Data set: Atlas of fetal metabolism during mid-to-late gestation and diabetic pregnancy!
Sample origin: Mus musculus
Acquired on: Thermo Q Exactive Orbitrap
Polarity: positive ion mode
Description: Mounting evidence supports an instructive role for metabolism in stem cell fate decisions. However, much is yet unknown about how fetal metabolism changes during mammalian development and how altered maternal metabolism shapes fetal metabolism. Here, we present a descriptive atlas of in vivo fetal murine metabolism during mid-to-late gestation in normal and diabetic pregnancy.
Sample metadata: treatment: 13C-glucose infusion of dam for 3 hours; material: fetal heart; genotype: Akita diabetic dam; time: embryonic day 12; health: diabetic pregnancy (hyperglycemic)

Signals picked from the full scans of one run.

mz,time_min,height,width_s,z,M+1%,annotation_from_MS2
70.066,6.02,7.6e5,20,1,7,
250.050,6.02,4.7e5,39,1,8,C7H17KNO4S+
116.056,6.08,9.3e5,23,-,-,
146.081,6.08,6.1e5,26,1,6,C6H12NO3+
229.154,6.08,3.9e5,26,1,12,
175.107,6.13,5.9e5,10,-,-,
166.053,6.13,4.8e5,23,1,7,Methionine sulfoxide; C5H11NO3S [M+H]+
118.075,6.13,4.0e5,17,-,-,
162.088,6.18,1.2e6,26,1,10,
143.081,6.18,3.0e5,26,-,-,
162.083,6.18,2.8e5,29,-,-,
122.081,6.24,3.8e6,22,1,4,
162.090,6.24,1.6e6,10,1,7,
162.105,6.24,1.3e6,19,-,-,
162.106,6.24,1.0e6,19,-,-,
162.057,6.24,5.2e5,16,1,8,
160.111,6.24,3.1e5,16,-,-,
162.124,6.24,2.6e5,26,-,-,
162.094,6.24,2.3e5,23,-,-,
162.112,6.29,1.8e8,26,1,8,C7H16NO3+
160.133,6.29,3.4e7,26,1,8,
104.071,6.29,1.6e6,13,-,-,
333.168,6.29,8.7e5,26,1,10,
163.109,6.29,6.4e5,26,1,4,
197.089,6.29,3.5e5,19,-,-,
175.107,6.34,2.7e6,23,1,8,
146.117,6.34,2.2e6,26,1,8,C7H16NO2+
162.167,6.34,5.9e5,13,1,8,
162.059,6.34,3.5e5,16,-,-,
160.154,6.34,2.2e5,26,-,-,
247.057,6.40,6.9e5,23,-,-,
269.039,6.40,2.3e5,19,-,-,
203.052,6.51,3.0e5,19,1,17,
284.133,6.56,8.0e5,26,1,11,
315.158,6.56,4.1e5,48,1,13,
118.086,6.62,1.5e6,35,-,-,
349.117,6.62,7.1e5,26,1,14,C12H21N4O6S+
282.118,6.67,2.0e6,23,-,-,
288.138,6.67,8.8e5,23,1,5,
252.107,6.67,8.5e5,26,-,-,
283.121,6.67,6.5e5,23,-,-,
284.124,6.67,4.1e5,23,-,-,
255.117,6.67,3.9e5,26,1,28,
253.111,6.67,3.1e5,26,-,-,
254.114,6.67,2.3e5,26,-,-,
304.100,6.72,9.8e5,19,1,28,C10H19NNaO8+
310.120,6.72,4.3e5,19,-,-,
274.089,6.72,4.3e5,19,-,-,
285.128,6.72,3.1e5,23,1,29,
134.081,6.72,2.7e5,23,-,-,
205.068,6.77,1.0e6,23,1,17,
211.088,6.77,3.1e5,23,-,-,
120.051,6.77,2.2e5,13,-,-,
120.066,6.83,2.2e7,19,1,4,C4H10NO3+
213.098,6.83,2.1e6,58,1,10,
233.063,6.83,1.7e6,16,1,13,
104.071,6.83,1.5e6,25,-,-,
171.113,6.83,1.3e6,283,-,-,C8H15N2O2+
214.091,6.83,1.2e6,61,1,8,
102.055,6.83,1.2e6,19,1,4,
331.152,6.83,5.2e5,19,1,12,
74.061,6.83,4.1e5,22,-,-,
191.102,6.83,3.7e5,19,1,10,
276.191,6.83,2.7e5,19,1,15,
228.107,6.88,5.5e5,22,1,15,
263.073,6.88,4.9e5,13,-,-,
229.118,6.88,4.0e5,54,1,10,
290.134,6.88,2.3e5,22,1,19,
180.086,6.88,2.2e5,45,1,20,C6H14NO5+
245.080,6.93,5.9e5,19,-,-,
118.086,6.99,1.0e6,75,-,-,
108.012,6.99,4.4e5,9,-,-,
132.065,7.04,7.8e6,13,1,6,
90.055,7.04,1.3e6,9,-,-,
309.128,7.04,5.1e5,31,1,35,
343.152,7.04,2.5e5,22,-,-,
315.148,7.04,2.2e5,31,1,16,
258.158,7.09,7.3e5,22,-,-,
626.079,7.09,3.7e5,19,1,17,
126.006,7.09,3.3e5,16,-,-,
258.109,7.14,1.7e8,22,1,9,C8H21NO6P+
126.022,7.14,4.0e7,22,1,2,
251.036,7.14,7.4e6,19,1,4,
143.048,7.14,3.5e6,19,1,2,
108.012,7.14,1.6e6,19,-,-,
376.050,7.14,9.3e5,19,-,-,
130.050,7.14,7.3e5,16,-,-,
167.048,7.14,6.6e5,19,-,-,
284.106,7.14,4.2e5,22,-,-,
501.065,7.14,3.9e5,19,1,16,
124.999,7.14,3.6e5,22,-,-,
148.004,7.14,3.5e5,35,-,-,
362.083,7.14,2.4e5,19,-,-,
104.107,7.14,2.1e5,12,-,-,
215.069,7.20,2.5e6,19,1,14,
258.124,7.20,1.1e6,22,-,-,
258.154,7.20,9.7e5,22,1,8,
258.121,7.20,8.5e5,19,-,-,
218.079,7.20,8.5e5,16,-,-,
258.062,7.20,7.8e5,25,1,9,
258.091,7.20,3.7e5,22,-,-,
126.038,7.20,3.5e5,22,-,-,
127.021,7.20,3.3e5,25,-,-,
465.098,7.20,3.3e5,19,1,22,
258.136,7.20,3.2e5,22,-,-,
258.069,7.20,3.0e5,25,-,-,
258.165,7.20,2.9e5,28,-,-,
258.079,7.20,2.5e5,22,-,-,
590.112,7.20,2.3e5,16,1,27,
126.026,7.20,2.2e5,25,-,-,
258.132,7.20,2.2e5,19,-,-,
147.076,7.25,4.0e7,12,-,-,
90.055,7.25,1.1e7,9,1,12,
93.065,7.25,3.6e6,22,-,-,
132.035,7.25,6.0e5,16,-,-,
257.998,7.25,3.5e5,29,-,-,
126.007,7.25,2.8e5,19,-,-,
126.017,7.25,2.4e5,25,-,-,
110.027,7.30,2.4e6,13,-,-,
132.093,7.30,1.6e6,22,1,4,
132.062,7.30,5.6e5,19,-,-,
389.178,7.30,4.6e5,16,-,-,
106.086,7.30,4.0e5,22,-,-,
151.090,7.30,3.1e5,13,-,-,
114.066,7.30,2.5e5,25,-,-,
132.055,7.30,2.4e5,22,-,-,
132.077,7.35,1.8e8,22,1,0,C4H10N3O2+
133.080,7.35,8.5e6,22,1,2,
133.074,7.35,2.0e6,19,1,5,
263.145,7.35,3.9e5,16,-,-,
343.164,7.35,3.4e5,22,-,-,
147.069,7.35,3.4e5,19,-,-,
147.028,7.35,2.1e5,16,1,18,
90.055,7.40,9.7e6,16,-,-,
132.082,7.40,1.1e6,22,-,-,
132.095,7.40,9.3e5,19,1,7,
132.118,7.40,6.2e5,25,-,-,
132.087,7.40,4.1e5,22,-,-,
132.070,7.40,3.9e5,28,-,-,
132.097,7.40,3.9e5,19,-,-,
147.097,7.40,3.4e5,22,-,-,
84.045,7.40,2.7e5,16,-,-,
147.124,7.40,2.4e5,31,1,13,
147.076,7.46,7.0e7,19,1,14,C5H10N2O3 [M+H]+
130.050,7.46,8.5e6,28,1,16,
110.027,7.46,3.2e6,16,1,3,
664.115,7.46,2.2e6,22,1,27,
150.086,7.46,2.1e6,25,-,-,
348.069,7.46,1.3e6,22,1,13,
332.561,7.46,8.7e5,22,2,23,
230.095,7.46,3.4e5,22,1,11,
235.041,7.46,3.3e5,22,-,-,
129.066,7.46,2.3e5,19,-,-,
133.061,7.51,2.6e6,28,1,6,
93.065,7.51,1.3e6,12,-,-,
147.056,7.51,6.6e5,25,-,-,
147.095,7.51,6.3e5,25,1,13,
148.073,7.51,6.2e5,25,-,-,
151.090,7.51,4.5e5,16,-,-,
358.163,7.51,4.5e5,22,-,-,
293.145,7.51,4.0e5,19,1,28,
158.154,7.51,3.4e5,31,-,-,
133.074,7.56,7.1e5,12,-,-,
147.053,7.56,2.2e5,31,-,-,
473.119,7.56,2.1e5,22,1,22,
190.118,7.61,3.2e5,22,-,-,
156.077,7.66,5.0e6,34,1,6,C6H9N3O2 [M+H]+
106.050,7.66,6.3e5,9,-,-,
146.092,7.66,5.0e5,18,-,-,
308.090,7.72,5.1e6,21,1,11,
446.186,7.72,4.0e6,18,1,19,C16H32NO13+
278.124,7.72,3.0e5,21,1,16,
288.074,7.77,2.3e6,27,1,27,C8H18NO8S+
184.063,7.77,1.1e6,28,-,-,
294.094,7.77,1.1e6,31,-,-,
149.083,7.77,1.0e6,15,-,-,
184.080,7.77,8.2e5,31,-,-,
185.070,7.77,5.2e5,12,-,-,
152.074,7.77,5.0e5,15,-,-,
184.060,7.77,4.0e5,31,-,-,
291.084,7.77,3.6e5,31,1,23,
190.071,7.77,2.1e5,24,-,-,
216.063,7.82,1.2e6,22,-,-,
491.156,7.82,4.9e5,22,1,17,
76.040,7.82,3.7e5,9,-,-,
184.049,7.82,3.3e5,25,-,-,
184.103,7.87,1.3e6,15,-,-,
106.050,7.87,1.2e6,25,1,13,
399.128,7.87,5.0e5,22,1,12,
471.140,7.87,4.6e5,22,1,30,
320.217,7.87,2.5e5,22,1,36,
148.060,7.92,2.6e7,28,-,-,glutamic acid; C5H9NO4 [M+H]+
149.064,7.92,8.1e6,28,-,-,
150.067,7.92,7.6e6,28,-,-,
184.066,7.92,2.3e6,22,-,-,
151.070,7.92,2.1e6,28,-,-,
184.065,7.92,2.1e6,28,-,-,
184.045,7.92,2.0e6,22,1,6,
152.074,7.92,6.7e5,16,1,17,
184.057,7.92,6.6e5,22,-,-,
